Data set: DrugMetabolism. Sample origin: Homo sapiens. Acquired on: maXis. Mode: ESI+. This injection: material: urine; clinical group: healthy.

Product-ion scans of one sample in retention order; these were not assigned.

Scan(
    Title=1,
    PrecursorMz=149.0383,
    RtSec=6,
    mz_array=[88.9298,105.0310,118.9789],
    intensity_array=[0.28,1.00,0.32]
)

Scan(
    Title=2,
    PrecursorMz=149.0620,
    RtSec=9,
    mz_array=[105.0273,149.0581],
    intensity_array=[0.18,1.00]
)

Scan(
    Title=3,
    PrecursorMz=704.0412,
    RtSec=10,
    mz_array=[231.0650,511.9576,527.0516,537.1399,553.7393,554.4153,573.4577,581.7891,641.0084,642.8237,643.9451,644.0140,645.0158],
    intensity_array=[0.04,0.05,0.04,0.03,0.03,0.04,0.04,0.04,0.04,0.03,0.06,1.00,0.24]
)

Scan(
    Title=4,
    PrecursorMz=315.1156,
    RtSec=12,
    mz_array=[85.0779,109.0248,127.0324,149.0233,149.0555,150.0675,159.1160,161.8986,162.0728,198.9389,206.9643,232.9231,236.9625,250.9346,260.1207,268.9845,286.0700,286.1762,286.9967,292.9545,305.9232],
    intensity_array=[0.04,0.05,0.05,0.06,1.00,0.14,0.04,0.04,0.08,0.04,0.03,0.07,0.04,0.06,0.04,0.03,0.05,0.03,0.03,0.11,0.05]
)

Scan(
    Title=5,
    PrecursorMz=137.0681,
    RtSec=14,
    mz_array=[76.0662,78.0285,94.0614,110.0541,111.9061,137.0679],
    intensity_array=[0.01,0.01,0.01,0.02,0.01,1.00]
)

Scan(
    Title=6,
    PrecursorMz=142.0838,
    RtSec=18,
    mz_array=[96.0772,98.0917,123.0525,124.0719,142.0838],
    intensity_array=[0.02,0.01,0.02,0.01,1.00]
)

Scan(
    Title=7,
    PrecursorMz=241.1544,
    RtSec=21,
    mz_array=[113.0217,131.0297,141.0153,152.0723,159.0259,160.0261,177.0392,178.0436,196.0817,205.0688,223.0827,241.1541],
    intensity_array=[0.01,0.02,0.29,0.01,0.23,0.02,0.08,0.01,0.01,0.07,0.01,1.00]
)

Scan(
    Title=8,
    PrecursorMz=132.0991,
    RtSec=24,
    mz_array=[86.0919,87.0958,114.0554,132.0989],
    intensity_array=[1.00,0.03,0.04,0.44]
)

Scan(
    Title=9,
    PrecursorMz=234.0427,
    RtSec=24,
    mz_array=[85.0247,97.0989,128.0179,136.0486,137.0562,137.0821,138.0603,139.0733,154.9348,157.0470,170.0808,174.0958,174.1120,175.0975,190.0972,197.9705,215.1434,215.9822,216.0788,216.1348,216.9715,217.0152,218.0266,219.0189,228.0318,232.1979,234.0446],
    intensity_array=[0.06,0.07,0.06,0.04,1.00,0.08,0.16,0.04,0.06,0.08,0.06,0.04,0.04,0.06,0.04,0.04,0.03,0.04,0.05,0.04,0.04,1.00,0.10,0.05,0.03,0.05,0.97]
)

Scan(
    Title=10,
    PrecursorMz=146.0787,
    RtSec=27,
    mz_array=[86.0553,87.0588,104.0667,119.0141,128.0680,146.0797],
    intensity_array=[1.00,0.03,0.04,0.05,0.11,0.18]
)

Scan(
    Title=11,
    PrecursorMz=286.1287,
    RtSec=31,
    mz_array=[85.0235,100.1073,107.0367,120.9597,125.0220,126.0240,133.0836,140.0444,143.0285,144.1007,154.9389,190.9555,196.0082,197.9876,207.0591,208.0469,209.0421,210.0405,215.0204,222.9360,227.0555,242.0761,245.1500,246.1178,258.9803,269.1128,271.0524,286.1303],
    intensity_array=[0.13,0.02,0.03,0.02,0.13,0.01,0.02,0.02,0.02,0.08,0.02,0.02,0.02,0.01,0.02,0.02,0.41,0.06,0.01,0.02,0.21,0.02,0.02,0.03,0.02,0.02,0.01,1.00]
)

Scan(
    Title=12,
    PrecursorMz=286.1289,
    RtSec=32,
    mz_array=[85.0236,110.0272,116.0655,125.0213,126.0238,130.0822,133.0488,141.0152,144.1005,155.0226,183.0500,189.0356,195.0744,209.0036,209.0439,210.0458,223.0707,227.0535,228.0625,229.1595,243.0572,252.1343,257.0171,267.1104,267.2724,268.0089,284.2387,286.1303],
    intensity_array=[0.10,0.03,0.02,0.03,0.02,0.02,0.03,0.02,0.02,0.02,0.02,0.02,0.02,0.03,0.30,0.06,0.03,0.26,0.03,0.03,0.03,0.02,0.02,0.02,0.02,0.03,0.02,1.00]
)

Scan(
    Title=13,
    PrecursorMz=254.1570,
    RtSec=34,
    mz_array=[93.0301,150.1019,172.9500,179.0689,190.0878,192.0852,194.0590,195.1144,210.1301,225.0029,225.1581,237.1340,239.0405,254.1562],
    intensity_array=[0.11,0.06,0.05,0.05,0.07,0.06,0.08,0.42,0.10,0.06,0.05,0.06,0.08,1.00]
)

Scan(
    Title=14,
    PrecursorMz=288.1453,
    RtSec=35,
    mz_array=[85.0215,111.0303,116.0717,120.9610,127.0303,127.0512,147.0301,149.1301,156.0695,169.0937,172.9458,175.1082,177.0183,183.0635,188.9850,200.0324,213.0694,225.9811,226.1330,229.0710,230.0829,237.9428,247.0636,253.2477,272.1612,286.1415,288.1460],
    intensity_array=[0.04,0.03,0.04,0.04,0.03,0.09,0.03,0.06,0.04,0.06,0.06,0.03,0.03,0.05,0.03,0.03,0.04,0.05,0.04,0.10,0.04,0.04,0.04,0.03,0.05,0.04,1.00]
)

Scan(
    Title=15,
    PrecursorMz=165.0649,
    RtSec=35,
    mz_array=[75.0394,84.9572,121.0730,133.0241,135.0240,137.0726,139.0240,145.0043,147.0608,148.0350,150.0399,165.0634],
    intensity_array=[0.04,0.12,0.05,0.05,0.07,0.05,0.05,0.05,0.09,0.15,0.10,1.00]
)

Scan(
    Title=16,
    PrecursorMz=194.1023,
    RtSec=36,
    mz_array=[118.9211,123.0779,133.0557,133.0833,147.0251,154.9393,170.9113,175.0731,175.9186,181.1311,194.1045],
    intensity_array=[0.06,0.06,0.06,0.07,0.07,0.04,0.05,0.09,0.05,0.08,1.00]
)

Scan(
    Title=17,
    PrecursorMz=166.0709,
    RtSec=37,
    mz_array=[84.9546,121.0850,136.0730,143.9904,147.0417,149.0420,149.0848,150.0505,152.0673,153.0365,166.0715],
    intensity_array=[0.07,0.03,0.04,0.09,0.02,0.17,0.03,0.03,0.10,0.05,1.00]
)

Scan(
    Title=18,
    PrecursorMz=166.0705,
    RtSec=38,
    mz_array=[84.9550,106.0611,120.0782,121.0845,125.0585,125.9746,131.0421,133.0522,135.0424,136.0723,138.0919,149.0377,152.0699,162.0012,166.0714],
    intensity_array=[0.03,0.02,0.29,0.03,0.04,0.02,0.03,0.03,0.04,0.07,0.03,0.03,0.17,0.02,1.00]
)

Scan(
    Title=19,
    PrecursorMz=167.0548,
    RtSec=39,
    mz_array=[110.0310,120.0774,121.0801,131.0471,149.0573,167.0544],
    intensity_array=[0.03,0.38,0.06,0.02,0.02,1.00]
)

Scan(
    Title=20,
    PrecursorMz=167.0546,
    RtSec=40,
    mz_array=[103.0493,110.0312,120.0772,121.0809,149.0576,167.0549],
    intensity_array=[0.01,0.04,0.40,0.05,0.02,1.00]
)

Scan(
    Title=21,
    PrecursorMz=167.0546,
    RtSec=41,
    mz_array=[110.0319,120.0778,121.0804,131.0441,149.0560,167.0547],
    intensity_array=[0.05,0.43,0.06,0.02,0.02,1.00]
)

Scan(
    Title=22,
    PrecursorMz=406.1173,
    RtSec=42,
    mz_array=[166.0845,167.0879,343.1264,344.1309,375.1149,406.1172],
    intensity_array=[0.30,0.04,1.00,0.18,0.03,0.39]
)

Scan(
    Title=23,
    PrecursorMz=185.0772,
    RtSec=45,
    mz_array=[84.9563,87.9405,97.0350,121.0605,123.0830,126.0835,136.0740,136.9512,138.0421,139.1085,153.0455,161.0096,161.9711,167.0477,167.0618,170.0823,178.9840,181.9501,185.0751],
    intensity_array=[0.05,0.11,0.05,0.06,0.07,0.06,0.06,0.05,0.06,0.08,0.07,0.08,0.06,0.10,0.12,0.07,0.07,0.04,1.00]
)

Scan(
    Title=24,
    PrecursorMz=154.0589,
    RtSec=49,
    mz_array=[95.0093,109.0604,112.0476,113.0434,113.9865,127.0862,132.9751,135.9798,136.9366],
    intensity_array=[0.12,0.08,1.00,0.06,0.09,0.05,0.08,0.10,0.08]
)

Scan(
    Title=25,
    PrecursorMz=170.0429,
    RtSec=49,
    mz_array=[88.9479,94.0246,95.0080,124.0363,125.0404,125.0711,128.0732,133.0453,135.0821,152.0334,153.0372,170.0435],
    intensity_array=[0.06,0.15,0.58,1.00,0.04,0.05,0.05,0.03,0.06,0.33,0.04,0.28]
)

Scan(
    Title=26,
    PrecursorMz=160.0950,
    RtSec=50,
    mz_array=[90.0316,95.0753,100.0712,117.9423,118.0742,125.9583,142.0844,143.0898,160.0953],
    intensity_array=[0.07,0.08,1.00,0.08,0.10,0.08,0.11,0.08,0.15]
)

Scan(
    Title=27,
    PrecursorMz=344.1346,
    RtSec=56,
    mz_array=[105.0314,120.0762,133.0809,150.0907,152.0674,163.0724,164.0751,168.1018,169.0487,169.1048,205.9138,218.0801,221.0153,224.0178,232.9707,245.0344,246.1150,260.8871,277.0004,298.1304,309.2130,315.0546,317.0303,342.2788,344.1381],
    intensity_array=[0.05,0.04,0.05,0.19,0.04,0.21,0.04,0.57,0.05,0.10,0.03,0.04,0.04,0.05,0.04,0.03,0.03,0.03,0.04,0.04,0.03,0.04,0.03,0.05,1.00]
)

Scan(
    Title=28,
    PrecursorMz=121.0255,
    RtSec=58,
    mz_array=[119.9422,120.0062,120.0417,121.0249],
    intensity_array=[0.02,0.06,0.19,1.00]
)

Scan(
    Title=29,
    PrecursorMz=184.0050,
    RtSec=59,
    mz_array=[113.9611,125.0206,130.0355,130.9666,137.0585,141.9636,142.9549,154.9324,159.9644,165.0546,165.9919,166.0890,167.1131,184.0061],
    intensity_array=[0.03,0.03,0.05,0.06,0.03,0.04,0.05,0.04,0.08,0.05,0.13,0.05,0.03,1.00]
)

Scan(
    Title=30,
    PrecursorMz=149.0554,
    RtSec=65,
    mz_array=[104.0508,105.0327,106.0204,125.0331,132.0016,149.0583],
    intensity_array=[0.05,0.04,0.05,0.05,0.05,1.00]
)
